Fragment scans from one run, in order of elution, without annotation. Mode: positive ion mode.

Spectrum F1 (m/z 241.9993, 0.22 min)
{"ions": [[108.9630, 5], [116.9887, 5], [126.9739, 15], [127.9726, 4], [128.9699, 5], [134.9991, 12], [138.9717, 5], [144.9829, 25], [145.9836, 8], [146.9814, 6], [153.0075, 14], [154.9668, 13], [155.0069, 4], [162.9937, 82], [163.9944, 24], [164.9915, 23], [172.9778, 19], [181.0051, 10], [182.9629, 8], [190.9884, 85], [191.9892, 23], [192.9855, 16], [200.9716, 22], [201.9723, 4], [202.9716, 5], [218.9830, 100], [219.9827, 21], [220.9814, 23]]}

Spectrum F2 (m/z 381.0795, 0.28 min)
{"ions": [[134.0146, 6], [135.0012, 17], [150.0137, 12], [160.0340, 15], [162.0511, 23], [163.0518, 6], [174.0151, 7], [191.0727, 6], [200.0406, 6], [202.0726, 7], [203.0532, 100], [205.0672, 13], [207.0484, 5], [214.0060, 34], [217.0648, 6], [219.0797, 12], [231.0834, 12], [379.1202, 85], [381.0817, 6]]}

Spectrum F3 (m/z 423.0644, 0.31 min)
{"ions": [[185.0425, 18], [203.0527, 58], [204.0557, 4], [277.0874, 4], [365.1060, 100], [366.1090, 12]]}

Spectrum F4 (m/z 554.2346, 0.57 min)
{"ions": [[166.0857, 8], [178.0859, 8], [264.1226, 13], [292.1176, 28], [293.1209, 5], [310.1281, 100], [311.1312, 18], [328.1389, 26], [329.1414, 4]]}

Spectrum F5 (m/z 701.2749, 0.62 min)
{"ions": [[227.1022, 7], [247.1288, 10], [249.0840, 100], [250.0871, 12], [475.1787, 6]]}

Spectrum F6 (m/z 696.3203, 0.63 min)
{"ions": [[227.1019, 100], [228.1055, 12], [247.1290, 8], [249.0840, 32], [453.1975, 13]]}

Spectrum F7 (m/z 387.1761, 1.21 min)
{"ions": [[116.0697, 10], [164.1074, 10], [192.0663, 11], [194.1175, 4], [197.1287, 6], [212.1282, 23], [229.1557, 5], [230.1385, 100], [242.1027, 5], [243.1358, 5], [248.1483, 8], [307.1646, 28], [337.1754, 4], [355.1856, 32], [373.1953, 6]]}

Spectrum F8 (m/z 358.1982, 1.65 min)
{"ions": [[114.0545, 5], [116.0706, 4], [119.0498, 12], [130.0464, 6], [132.1034, 11], [141.1046, 4], [147.0432, 60], [148.0424, 6], [158.0973, 15], [164.1098, 5], [167.0477, 5], [168.0830, 5], [182.1154, 9], [185.0533, 11], [185.1046, 5], [196.0736, 5], [198.1104, 6], [200.1278, 100], [201.1313, 9], [211.1079, 4], [212.0907, 6], [218.1369, 21], [227.1038, 6], [244.1149, 5], [261.1477, 11], [307.1648, 9], [325.1768, 10]]}

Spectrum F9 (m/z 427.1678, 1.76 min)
{"ions": [[120.0788, 78], [130.0544, 31], [162.0541, 41], [164.0688, 35], [165.0927, 24], [166.0856, 67], [170.0797, 28], [182.0767, 30], [186.0921, 52], [188.1078, 22], [198.0836, 37], [198.1202, 29], [208.0597, 100], [210.0871, 33], [226.0725, 23], [232.0986, 71], [265.1454, 27], [278.1029, 92], [296.0746, 26], [314.0851, 77], [327.1323, 24], [337.1375, 39], [343.1618, 48], [373.1400, 23], [409.1532, 31], [424.1956, 22]]}

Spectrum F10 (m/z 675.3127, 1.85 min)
{"ions": [[158.0958, 31], [188.0704, 8], [214.0856, 25], [231.1121, 100], [232.1151, 16]]}

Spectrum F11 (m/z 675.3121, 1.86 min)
{"ions": [[158.0959, 32], [188.0697, 9], [214.0850, 25], [231.1118, 100], [232.1147, 17]]}

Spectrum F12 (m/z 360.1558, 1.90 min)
{"ions": [[130.0471, 6], [130.0658, 5], [139.0489, 4], [143.0730, 9], [144.0813, 11], [148.0608, 4], [156.0788, 4], [157.0605, 12], [158.0952, 100], [159.0957, 17], [168.0828, 9], [170.0944, 9], [185.0536, 14], [185.1030, 13], [196.0754, 6], [200.1301, 7], [247.1370, 16], [343.1294, 7]]}

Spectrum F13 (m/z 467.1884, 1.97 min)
{"ions": [[158.0960, 5], [168.0806, 5], [214.0806, 6], [214.1085, 5], [285.1191, 5], [449.1789, 6], [465.1913, 14], [467.1884, 100]]}

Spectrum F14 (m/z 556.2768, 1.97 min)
{"ions": [[130.0645, 4], [144.0784, 4], [158.0955, 57], [159.0948, 7], [181.0959, 7], [188.0695, 15], [209.0910, 6], [214.0854, 41], [215.0888, 4], [231.1118, 100], [232.1163, 15]]}

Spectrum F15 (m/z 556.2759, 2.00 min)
{"ions": [[158.0960, 50], [159.0986, 7], [168.0797, 5], [181.0963, 7], [188.0700, 12], [209.0924, 8], [214.0854, 37], [215.0897, 8], [231.1125, 100], [232.1160, 16]]}

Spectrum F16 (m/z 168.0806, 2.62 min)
{"ions": [[103.0552, 5], [115.0510, 6], [139.0602, 5], [140.0509, 10], [141.0690, 9], [154.0631, 5], [155.0736, 8], [166.0630, 16], [168.0781, 100]]}

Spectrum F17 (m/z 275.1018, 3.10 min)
{"ions": [[84.0822, 4], [86.0947, 5], [103.0549, 6], [105.0695, 5], [107.0497, 10], [118.0576, 12], [129.0713, 11], [130.0655, 12], [131.0488, 5], [144.0771, 6], [146.0589, 8], [154.0627, 7], [156.0810, 36], [157.0837, 8], [158.0983, 7], [159.0947, 7], [167.0747, 8], [168.0822, 15], [169.0822, 4], [180.0853, 6], [181.0761, 7], [182.0944, 8], [184.0751, 83], [185.0795, 10], [188.0719, 6], [194.0600, 4], [195.0709, 5], [195.0922, 9], [202.0871, 45], [209.1065, 100], [210.1109, 23], [227.1179, 28], [229.1329, 6], [255.1100, 33], [256.1160, 8], [273.1240, 8]]}

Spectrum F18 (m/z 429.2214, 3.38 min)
{"ions": [[226.1048, 100], [227.1075, 11], [230.0788, 12]]}

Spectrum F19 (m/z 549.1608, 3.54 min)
{"ions": [[145.0267, 6], [177.0553, 15], [255.0647, 100], [256.0685, 21], [546.2048, 5], [546.2388, 5], [547.2230, 9]]}

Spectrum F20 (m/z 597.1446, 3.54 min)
{"ions": [[116.0711, 6], [147.0419, 6], [175.0383, 34], [177.0559, 4], [181.0495, 11], [207.0645, 100], [208.0661, 14], [594.2535, 6], [595.2494, 7]]}

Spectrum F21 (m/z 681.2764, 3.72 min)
{"ions": [[140.0704, 7], [204.0643, 13], [206.0811, 7], [259.1078, 8], [301.1174, 63], [302.1214, 11], [313.1180, 8], [319.1287, 100], [320.1324, 18], [337.1389, 17], [345.1417, 6]]}

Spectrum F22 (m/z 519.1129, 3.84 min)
{"ions": [[271.0598, 100], [272.0617, 18], [333.0333, 6], [345.0284, 14], [359.0391, 5], [363.0397, 18]]}

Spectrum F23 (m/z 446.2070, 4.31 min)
{"ions": [[120.0829, 9], [130.0605, 7], [133.0867, 9], [227.0831, 6], [255.0753, 9], [263.0770, 9], [264.0862, 6], [271.0670, 6], [281.0976, 12], [291.0813, 11], [299.1022, 14], [300.1048, 6], [309.0857, 47], [310.0897, 29], [313.1599, 10], [327.0964, 17], [328.1070, 6], [333.0786, 100], [334.0767, 9], [335.0867, 12], [410.1318, 6], [428.1445, 10], [443.1749, 6], [444.2180, 7], [444.2503, 8], [446.2074, 86]]}

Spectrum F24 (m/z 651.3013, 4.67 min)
{"ions": [[166.0845, 17], [187.0639, 9], [255.0673, 9], [269.1248, 8], [271.1410, 8], [297.1218, 21], [311.1388, 29], [312.1437, 18], [337.1168, 67], [338.1231, 41], [339.1339, 73], [340.1372, 17], [369.1455, 16], [371.1602, 19], [434.2095, 7], [436.2231, 100], [437.2252, 29], [458.1679, 8], [459.1779, 16], [462.2005, 53], [463.2057, 24], [476.1744, 12], [477.1801, 7], [480.2132, 9], [494.1939, 18], [494.2286, 19], [495.1983, 18], [559.2532, 9], [583.2558, 12], [584.2565, 7], [601.2624, 14], [602.2753, 9], [619.2770, 81], [620.2795, 27], [621.2780, 9], [651.3006, 10]]}

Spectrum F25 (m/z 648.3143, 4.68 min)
{"ions": [[127.0356, 7], [141.0190, 7], [148.0752, 8], [164.0710, 11], [166.0871, 15], [181.0482, 7], [205.0699, 9], [255.0633, 16], [271.1413, 10], [297.1210, 17], [311.1380, 42], [312.1432, 12], [337.1188, 94], [338.1248, 48], [339.1341, 100], [340.1328, 18], [369.1454, 20], [371.1608, 17], [436.2227, 97], [437.2278, 25], [458.1714, 19], [459.1764, 12], [462.2032, 51], [463.2037, 13], [464.2188, 14], [476.1849, 17], [477.1882, 12], [480.2154, 9], [494.1913, 19], [494.2241, 16], [495.1999, 10], [559.2566, 8], [583.2592, 17], [601.2651, 25], [619.2739, 80], [620.2773, 18]]}

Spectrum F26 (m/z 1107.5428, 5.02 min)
{"ions": [[136.0746, 6], [141.0191, 15], [145.0488, 10], [159.0278, 7], [159.0912, 15], [163.0603, 31], [169.0749, 8], [177.0393, 8], [229.0696, 8], [289.0927, 17], [301.1564, 6], [318.1452, 6], [318.1800, 12], [321.0804, 6], [339.0896, 6], [381.3157, 7], [401.1798, 9], [403.3351, 6], [419.1953, 11], [421.3473, 64], [422.3494, 18], [423.3615, 11], [439.3575, 100], [440.3616, 32], [441.3625, 6], [457.3688, 42], [458.3715, 14], [542.2401, 7], [560.2532, 9], [571.4023, 9], [587.2640, 7], [588.2474, 8], [589.4112, 6], [597.3810, 9], [615.3891, 8], [958.4103, 10]]}

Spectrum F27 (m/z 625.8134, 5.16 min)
{"ions": [[141.0170, 6], [169.0504, 5], [229.0714, 6], [477.9870, 5], [540.0084, 10], [541.0079, 8], [622.0306, 57], [623.0312, 100], [624.0350, 18]]}

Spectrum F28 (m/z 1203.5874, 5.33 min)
{"ions": [[109.0284, 45], [127.0383, 16], [133.0506, 5], [139.0383, 7], [141.0160, 12], [159.0307, 6], [169.0487, 100], [170.0529, 10], [187.0587, 8], [189.1651, 5], [201.1674, 7], [203.1752, 5], [205.1599, 7], [215.1779, 6], [217.0743, 6], [219.1736, 6], [223.0615, 4], [229.0704, 47], [230.0724, 7], [271.0851, 6], [289.0910, 47], [290.0971, 8], [331.0988, 10], [403.3372, 4], [409.3362, 8], [421.1396, 5], [421.3449, 27], [422.3492, 12], [423.3527, 8], [439.3611, 39], [440.3537, 11], [457.3666, 39], [458.3729, 12], [615.3936, 8], [633.4020, 5]]}

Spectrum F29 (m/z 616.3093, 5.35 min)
{"ions": [[135.1185, 20], [141.0195, 13], [161.1331, 10], [297.1265, 18], [298.1334, 10], [337.1156, 41], [338.1239, 22], [339.1325, 100], [340.1342, 16], [351.9627, 11], [369.1452, 22], [370.1617, 11], [392.1996, 11], [393.9725, 19], [413.9796, 10], [421.3351, 10], [455.9827, 14], [460.1882, 14], [462.2012, 50], [463.2033, 16], [476.0036, 12], [477.9914, 28], [494.2339, 18], [540.0070, 88], [558.0120, 23], [585.2692, 33], [586.2760, 16]]}

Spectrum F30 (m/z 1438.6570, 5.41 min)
{"ions": [[109.0282, 23], [127.0383, 6], [141.0177, 5], [163.0595, 7], [169.0491, 94], [170.0527, 8], [211.0592, 9], [271.0806, 23], [331.1022, 100], [332.1051, 15], [421.3463, 16], [422.3496, 6], [439.3572, 32], [440.3608, 10], [457.3684, 26], [458.3710, 8], [615.3887, 7]]}

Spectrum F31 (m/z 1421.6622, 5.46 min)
{"ions": [[109.0281, 27], [127.0378, 6], [139.0398, 4], [141.0177, 4], [169.0494, 100], [170.0523, 7], [211.0603, 10], [271.0804, 18], [331.1024, 87], [332.1061, 12], [421.3469, 14], [422.3502, 5], [439.3569, 28], [440.3619, 9], [457.3673, 29], [458.3720, 7], [615.3884, 8]]}

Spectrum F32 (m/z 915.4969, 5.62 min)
{"ions": [[97.0271, 8], [133.0463, 9], [141.0190, 14], [159.0287, 9], [175.1480, 7], [177.0433, 6], [189.1624, 7], [193.1611, 8], [207.1744, 9], [215.1818, 13], [217.1898, 7], [219.1737, 10], [231.1727, 5], [233.1928, 7], [271.0551, 10], [381.3116, 13], [409.3513, 10], [411.3624, 5], [421.3457, 80], [422.3512, 25], [423.3579, 17], [439.3585, 100], [440.3606, 29], [457.3661, 43], [458.3708, 21], [571.4096, 11], [589.4193, 7], [597.3831, 9], [615.3940, 9]]}

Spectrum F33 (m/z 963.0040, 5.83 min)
{"ions": [[85.0293, 9], [129.0539, 14], [141.0195, 9], [147.0641, 26], [163.0575, 15], [215.1755, 9], [217.1968, 12], [423.3602, 41], [424.3650, 19], [425.3703, 8], [441.3738, 42], [442.3737, 29], [443.3812, 10], [445.1178, 10], [481.0975, 14], [491.2406, 18], [491.7531, 13], [500.2534, 19], [500.7502, 11], [507.1346, 100], [508.1375, 17], [599.3974, 22], [645.7952, 8], [660.2596, 8], [853.4189, 11]]}

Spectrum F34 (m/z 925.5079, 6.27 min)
{"ions": [[127.0382, 12], [141.0177, 15], [145.0489, 28], [159.0282, 6], [163.0597, 6], [177.1625, 4], [189.1641, 5], [201.1637, 6], [203.1788, 8], [205.1581, 5], [217.1944, 10], [365.3195, 5], [405.3517, 24], [406.3551, 6], [423.3622, 100], [424.3654, 32], [425.3683, 5], [567.4036, 7], [581.3845, 4], [599.3933, 7]]}

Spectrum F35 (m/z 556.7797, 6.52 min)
{"ions": [[412.7195, 5], [496.7488, 7], [497.2584, 4], [503.7591, 5], [510.7809, 8], [524.7810, 100], [525.2827, 66], [525.7841, 25], [526.2897, 5], [556.7789, 9]]}

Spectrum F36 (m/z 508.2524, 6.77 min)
{"ions": [[434.2298, 4], [448.2243, 8], [448.7261, 8], [462.2556, 8], [476.2543, 100], [476.7562, 78], [477.2562, 20], [477.7592, 5], [478.2540, 4], [508.2535, 8]]}

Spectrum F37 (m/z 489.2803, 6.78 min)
{"ions": [[70.0658, 8], [86.0969, 19], [120.0798, 100], [121.0831, 13], [169.1320, 8], [180.1004, 10], [183.1487, 39], [184.1503, 5], [185.1654, 9], [197.1303, 11], [211.1434, 65], [212.1483, 8], [213.1588, 8], [222.1550, 11], [233.1335, 13], [233.1644, 22], [234.1361, 5], [245.1281, 9], [261.1279, 25], [261.1597, 19], [262.1621, 6], [296.1959, 6], [309.6687, 6], [320.2167, 13], [320.7160, 6], [358.2105, 56], [359.2137, 19], [360.1973, 15], [374.2127, 9], [408.1971, 20], [409.1965, 7], [429.2893, 9], [443.2969, 12], [471.2961, 22], [472.3044, 8], [477.2845, 5]]}

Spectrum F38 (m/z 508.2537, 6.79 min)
{"ions": [[388.7240, 5], [405.7116, 4], [433.7274, 5], [448.2246, 9], [448.7213, 6], [455.2332, 6], [462.2533, 7], [476.2549, 100], [476.7555, 70], [477.2556, 19], [508.2576, 5]]}

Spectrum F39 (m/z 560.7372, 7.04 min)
{"ions": [[130.0639, 9], [456.6852, 7], [457.6976, 4], [473.2167, 5], [493.6969, 9], [514.7394, 11], [528.7402, 100], [529.2394, 69], [529.7369, 34], [530.2353, 8], [560.7380, 20]]}

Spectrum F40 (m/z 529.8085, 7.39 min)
{"ions": [[86.0970, 37], [104.0510, 8], [120.0814, 97], [121.0835, 7], [126.0544, 12], [167.1183, 12], [169.1364, 7], [195.1125, 26], [211.1458, 8], [213.1600, 10], [217.1354, 68], [218.1388, 22], [219.1461, 7], [245.1305, 76], [246.1341, 17], [247.1398, 8], [267.1477, 9], [295.1434, 7], [314.1863, 18], [342.1822, 92], [343.1865, 27], [344.1991, 9], [358.2171, 22], [359.2123, 12], [360.2188, 13], [364.2023, 8], [392.1962, 42], [393.1969, 10], [455.2625, 7], [461.2557, 46], [462.2590, 25], [463.2687, 8], [471.3028, 10], [489.2496, 100], [490.2520, 33], [491.2686, 21]]}

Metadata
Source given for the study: food metagenome
MS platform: maXis
Preparation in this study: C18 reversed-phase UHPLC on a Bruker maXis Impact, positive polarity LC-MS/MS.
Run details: setting: food; material: extra firm tofu, fried with multiple ingredients; method: maXis Impact C18 RP-UHPLC positive mode
Project: GFOP CMI workshop test data
Accession: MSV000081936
